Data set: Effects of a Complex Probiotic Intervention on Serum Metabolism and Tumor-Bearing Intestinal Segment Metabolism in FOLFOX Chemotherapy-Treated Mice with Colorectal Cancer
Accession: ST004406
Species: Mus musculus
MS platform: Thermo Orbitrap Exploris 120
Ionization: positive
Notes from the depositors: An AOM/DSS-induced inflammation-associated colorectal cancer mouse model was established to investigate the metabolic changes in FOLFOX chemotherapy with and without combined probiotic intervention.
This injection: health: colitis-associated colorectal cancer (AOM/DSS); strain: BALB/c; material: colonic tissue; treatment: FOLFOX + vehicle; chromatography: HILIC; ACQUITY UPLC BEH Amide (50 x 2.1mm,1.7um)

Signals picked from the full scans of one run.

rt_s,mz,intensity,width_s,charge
4,136.062,9.3e5,5,-
6,123.941,1.1e6,5,-
8,139.915,1.1e6,6,-
13,74.099,1.3e5,7,-
14,344.226,1.9e5,2,-
16,684.555,1.3e6,2,-
16,812.654,1.2e6,3,-
16,738.549,1.2e6,2,-
16,730.539,6.4e5,3,1
16,706.539,6.3e5,3,-
16,734.570,4.6e5,2,-
16,445.367,4.8e5,3,-
17,532.353,1.2e6,3,-
17,308.243,1.2e6,3,-
17,256.263,1.0e6,2,-
17,449.348,1.0e6,2,-
17,366.285,7.0e5,3,-
17,380.337,6.1e5,4,-
17,394.353,5.2e5,3,-
18,864.573,1.3e6,3,-
18,280.211,1.1e6,3,-
18,412.306,1.1e6,3,-
18,310.258,1.1e6,3,-
18,173.085,9.7e5,4,-
18,279.231,9.6e5,2,-
18,339.300,9.6e5,2,-
18,270.242,8.4e5,2,-
18,482.404,8.3e5,3,-
18,361.273,7.9e5,3,-
18,324.274,7.7e5,3,-
18,424.363,7.2e5,3,-
18,843.514,7.1e5,4,1
18,438.378,6.2e5,3,-
18,349.237,6.2e5,3,-
18,322.259,5.9e5,3,-
18,468.389,5.9e5,6,-
18,369.349,5.6e5,3,-
18,387.290,5.6e5,2,-
18,732.553,5.4e5,3,-
18,368.300,5.2e5,3,-
18,496.420,5.0e5,6,-
18,452.394,3.7e5,5,-
18,277.215,3.6e5,4,-
18,757.550,2.9e5,12,-
18,842.588,1.0e6,2,-
18,263.185,1.0e6,3,-
18,324.237,8.2e5,3,-
18,278.247,7.5e5,3,-
18,526.431,7.3e5,3,-
18,512.415,6.1e5,3,-
18,570.457,5.5e5,4,-
18,213.102,5.1e5,3,-
18,540.447,4.9e5,4,-
18,857.472,4.3e5,3,-
18,584.473,3.8e5,4,-
19,218.081,1.2e6,2,-
19,236.092,1.2e6,2,-
19,86.096,1.2e6,4,-
19,816.574,1.1e6,3,-
19,279.134,1.0e6,3,-
19,312.253,9.4e5,3,-
19,214.180,9.3e5,3,-
19,331.209,8.8e5,3,-
19,314.269,7.9e5,2,-
19,200.082,7.2e5,3,-
19,359.327,7.2e5,3,-
19,795.514,6.7e5,3,1
19,614.483,6.3e5,4,-
19,811.487,6.0e5,2,-
19,556.441,5.8e5,3,-
19,277.156,5.6e5,3,-
19,200.164,5.4e5,2,-
19,256.227,5.0e5,3,-
19,276.232,4.9e5,3,-
19,175.148,4.8e5,3,-
19,120.080,4.8e5,3,-
19,211.169,4.7e5,3,-
19,193.158,4.5e5,3,-
19,797.530,4.4e5,3,-
19,809.473,4.3e5,2,-
19,793.502,4.1e5,3,-
19,430.315,3.9e5,2,-
19,183.149,3.9e5,2,-
19,794.583,3.5e5,2,-
19,367.247,3.2e5,3,-
19,242.211,3.2e5,3,-
19,201.066,2.2e5,13,-
20,188.082,1.2e6,3,-
20,250.178,9.6e5,3,-
20,219.113,9.1e5,2,-
20,231.058,8.7e5,5,-
20,231.105,8.6e5,3,-
20,288.289,7.6e5,2,-
20,330.238,7.3e5,2,-
20,316.284,6.9e5,4,-
20,414.306,6.9e5,2,-
20,254.196,6.4e5,3,-
20,292.227,6.0e5,3,-
20,289.141,6.0e5,3,-
20,440.337,5.9e5,6,-
20,226.180,5.1e5,5,-
20,308.222,4.6e5,7,-
20,268.226,4.4e5,3,-
20,382.316,3.6e5,5,-
20,131.061,3.1e5,4,-
20,166.086,2.3e5,7,-
20,240.196,2.3e5,5,-
20,243.206,2.1e5,5,-
20,199.169,2.1e5,3,-
20,229.097,1.9e5,4,-
20,174.078,8.8e5,5,-
20,193.144,7.3e5,3,-
20,194.115,2.2e5,3,-
21,195.149,1.2e5,15,-
22,298.222,1.1e6,4,1
22,190.050,9.4e5,7,-
22,303.178,8.7e5,4,-
22,781.548,6.4e5,9,1
22,72.081,6.3e5,7,-
22,234.133,5.8e5,3,-
22,805.548,4.6e5,13,1
22,319.152,3.5e5,3,-
22,257.222,1.8e5,3,-
22,353.280,1.7e5,3,-
22,74.099,1.6e5,3,-
22,205.143,1.3e5,3,-
22,228.159,1.3e5,3,-
22,181.133,1.0e5,4,-
22,342.249,1.1e6,4,-
22,267.134,9.2e5,3,-
22,261.110,9.0e5,3,-
22,193.097,7.8e5,5,-
22,265.122,4.9e5,3,-
22,308.160,4.8e5,3,-
22,179.128,4.7e5,3,-
22,288.191,4.5e5,4,-
22,117.102,4.1e5,4,-
22,240.180,4.1e5,4,-
22,400.290,3.7e5,4,-
22,270.191,3.5e5,5,-
22,408.195,2.6e5,4,-
22,156.068,2.4e5,3,-
22,144.102,1.8e5,13,-
22,137.071,1.7e5,7,-
22,347.204,1.5e5,3,-
22,428.285,1.3e5,3,-
22,339.264,1.3e5,3,-
22,786.506,9.5e4,3,-
23,347.230,9.3e5,4,-
23,187.144,5.5e5,3,-
23,114.091,5.2e5,3,-
23,363.204,5.2e5,3,-
23,201.110,4.8e5,3,-
23,275.232,3.1e5,4,-
23,252.157,2.9e5,3,-
23,505.389,2.8e5,4,-
23,319.226,2.7e5,5,-
23,195.138,1.7e5,3,-
23,265.064,1.7e5,3,-
23,398.338,1.6e5,3,-
23,125.107,1.5e5,15,-
23,786.559,1.4e5,10,-
23,152.107,1.1e5,3,-
24,108.055,1.2e6,13,-
24,284.206,1.1e6,3,-
24,192.065,1.1e6,3,-
24,187.050,1.1e6,3,-
24,243.170,9.4e5,3,-
24,171.138,8.9e5,3,-
24,571.429,8.2e5,3,2
24,549.416,7.5e5,3,2
24,289.162,7.2e5,3,-
24,331.107,6.9e5,3,-
24,816.574,6.4e5,3,-
24,386.275,5.2e5,3,-
24,367.284,4.4e5,3,-
24,214.047,4.0e5,2,-
24,303.232,4.0e5,3,-
24,129.102,3.9e5,7,-
24,366.144,3.5e5,5,-
24,415.280,3.5e5,3,-
24,346.234,3.4e5,3,-
24,378.231,3.2e5,3,-
24,349.118,3.1e5,7,-
24,317.088,2.0e5,12,-
24,195.053,2.0e5,4,-
24,176.058,1.5e5,9,-
24,199.180,1.5e5,13,-
24,156.138,1.3e5,13,-
24,593.442,1.3e6,3,2
24,764.544,1.2e6,3,-
24,267.097,1.2e6,2,-
24,288.027,1.1e6,3,-
24,328.233,1.1e6,3,-
24,235.107,1.1e6,2,-
24,787.488,1.0e6,3,1
24,368.262,8.7e5,2,-
24,579.426,6.8e5,3,-
24,749.532,6.7e5,3,-
24,311.207,6.2e5,2,-
24,363.133,5.4e5,5,-
24,603.534,4.9e5,2,-
24,789.547,4.8e5,3,-
24,797.530,4.0e5,3,-
24,356.291,3.9e5,3,-
24,226.165,3.8e5,3,-
24,158.060,3.8e5,4,-
24,813.504,3.7e5,4,1
24,327.228,3.5e5,4,-
24,272.052,3.2e5,3,-
24,332.101,2.1e5,7,-
24,229.154,1.9e5,4,-
24,275.102,1.8e5,5,-
24,157.076,1.7e5,7,-
24,366.202,1.6e5,3,-
24,627.535,1.6e5,7,-
24,336.134,1.6e5,5,-
24,172.087,1.4e5,13,-
24,219.174,1.0e5,14,-
24,139.123,9.7e4,13,-
25,302.305,1.3e6,2,-
25,637.468,1.2e6,2,-
25,659.481,1.2e6,2,2
25,254.196,1.2e6,3,-
25,425.119,7.6e5,2,-
25,247.094,5.2e5,4,-
25,601.439,4.7e5,3,-
25,332.218,4.4e5,3,-
25,342.212,3.5e5,2,-
25,298.186,3.2e5,4,-
25,351.134,3.0e5,8,-
25,314.181,2.9e5,2,-
25,780.576,2.8e5,5,-
25,97.039,2.4e5,3,-
25,174.149,2.1e5,3,-
25,406.295,2.0e5,3,-
25,408.311,1.2e5,8,-
25,165.954,9.3e4,13,-
25,167.154,8.7e4,11,-
26,784.548,1.1e6,7,1
26,318.282,1.0e6,2,-
26,304.285,7.9e5,3,-
26,263.200,6.8e5,2,-
26,902.575,6.6e5,3,1
26,808.549,6.4e5,9,1
26,802.559,5.6e5,9,1
26,826.559,5.2e5,6,1
26,304.186,4.4e5,4,-
26,165.102,4.0e5,5,-
26,334.118,3.9e5,4,-
26,402.233,3.7e5,3,-
26,100.076,3.7e5,13,-
26,759.566,3.6e5,10,-
26,762.564,3.5e5,9,1
26,141.102,3.5e5,5,-
26,155.118,3.4e5,4,-
26,760.546,2.8e5,9,-
26,878.574,2.8e5,4,-
26,812.582,2.5e5,8,1
26,778.563,2.5e5,4,-
26,900.559,2.1e5,5,-
26,383.219,2.0e5,3,-
26,338.171,1.6e5,3,-
26,783.562,1.4e5,8,-
26,829.477,1.1e5,7,-
26,169.133,1.0e5,6,-
26,150.055,1.0e6,3,-
26,219.134,9.7e5,3,-
26,205.118,8.5e5,3,-
26,725.521,5.7e5,2,-
26,182.081,4.6e5,3,-
26,278.149,4.0e5,10,-
26,204.076,3.4e5,11,-
26,314.217,2.9e5,5,-
26,359.219,2.0e5,3,-
26,72.044,1.8e5,3,-
26,805.477,1.5e5,9,-
26,187.225,1.3e5,15,-
26,385.235,1.3e5,4,-
26,786.506,1.1e5,3,-
26,539.288,9.8e4,7,-
27,89.071,1.0e6,3,-
27,535.035,9.8e5,3,1
27,246.242,9.6e5,2,-
27,454.364,8.3e5,2,-
27,722.554,6.1e5,2,1
27,263.114,5.7e5,3,-
27,314.207,5.5e5,3,-
27,738.528,4.1e5,4,-
27,201.159,3.9e5,3,-
27,223.071,2.6e5,11,-
27,358.242,2.3e5,5,-
27,184.133,1.8e5,3,-
27,170.071,1.4e5,8,-
27,300.073,1.4e5,3,-
27,81.045,1.2e5,12,-
28,218.092,1.3e6,4,-
28,336.167,6.4e5,2,-
28,437.302,5.8e5,3,-
28,482.359,3.5e5,2,-
28,294.145,3.3e5,5,-
28,301.119,3.2e5,3,-
28,224.076,2.2e5,8,-
28,177.112,2.2e5,3,-
28,769.550,1.6e5,3,-
28,323.232,1.4e5,3,-
28,232.108,1.2e5,9,-
28,168.123,9.5e5,2,-
28,124.052,7.8e5,3,-
28,89.060,4.9e5,3,-
28,189.052,4.9e5,2,-
28,283.129,3.7e5,3,-
28,184.003,3.4e5,7,-
28,133.086,2.5e5,3,-
28,244.043,2.5e5,3,-
28,392.279,2.4e5,3,-
28,287.039,2.3e5,3,-
28,80.049,2.2e5,3,-
28,149.074,1.9e5,4,-
28,373.244,1.9e5,4,-
28,196.154,1.8e5,3,-
28,89.107,1.4e5,7,-
28,181.928,1.0e5,13,-
28,515.288,9.8e4,7,-
28,75.093,9.1e4,7,-
28,98.071,8.6e4,7,-
29,277.105,1.2e6,2,-
29,130.086,8.3e5,3,-
29,385.064,4.3e5,3,-
29,411.287,3.9e5,3,-
29,104.992,3.2e5,19,-
29,318.148,3.2e5,4,-
29,147.055,3.1e5,13,-
29,102.055,2.8e5,3,-
29,401.038,2.6e5,3,-
29,168.025,2.5e5,9,-
29,344.218,2.0e5,3,-
29,365.098,1.8e5,3,-
29,116.143,1.2e5,14,-
29,328.321,1.1e5,3,-
30,218.211,1.2e6,3,-
30,86.096,8.0e5,5,-
30,107.967,7.9e5,7,-
30,123.941,5.4e5,7,-
30,139.915,4.3e5,7,-
30,187.144,4.0e5,3,-
30,290.171,3.3e5,5,-
30,495.320,3.2e5,12,1
30,262.237,2.3e5,3,-
30,335.087,1.7e5,3,-
30,102.091,1.6e5,15,-
30,224.892,1.6e5,10,-
30,126.055,1.2e5,7,-
30,328.127,1.1e5,3,-
30,309.869,1.1e5,4,-
30,500.275,1.0e5,7,-
30,290.269,9.6e5,3,-
30,246.152,7.8e5,4,-
30,328.233,7.2e5,3,-
30,305.157,4.7e5,3,-
30,321.131,3.5e5,3,-
30,350.150,3.4e5,3,-
30,235.129,2.6e5,3,-
30,129.066,1.9e5,7,-
30,349.208,1.7e5,3,-
30,156.102,1.6e5,3,-
30,101.071,1.1e5,7,-
30,312.132,1.0e5,6,-
30,168.065,9.8e4,9,-
30,296.158,9.7e4,5,-
30,371.112,9.4e4,5,-
30,181.133,8.2e4,7,-
30,179.064,8.2e4,7,-
31,391.188,9.2e5,4,1
31,335.221,8.7e5,3,1
31,205.118,8.0e5,3,-
31,280.263,7.9e5,3,1
31,370.259,7.4e5,5,1
31,317.211,7.2e5,3,1
31,272.233,5.3e5,3,-
31,352.248,5.1e5,3,-
31,203.139,2.6e5,3,-
31,209.165,2.5e5,5,-
31,113.071,2.3e5,8,-
31,364.187,2.0e5,5,-
31,353.232,2.0e5,5,-
31,351.908,1.8e5,4,-
31,122.071,1.6e5,12,-
31,493.304,1.3e5,12,-
31,75.055,1.2e5,13,-
31,299.201,1.2e5,3,-
31,513.317,1.0e5,3,-
31,163.123,1.0e5,4,-
31,185.128,8.5e4,5,-
31,151.061,8.4e4,6,-
32,274.176,9.9e5,4,1
32,327.201,5.0e5,2,-
32,581.240,3.0e5,7,1
32,382.296,2.9e5,5,-
32,365.157,2.0e5,3,-
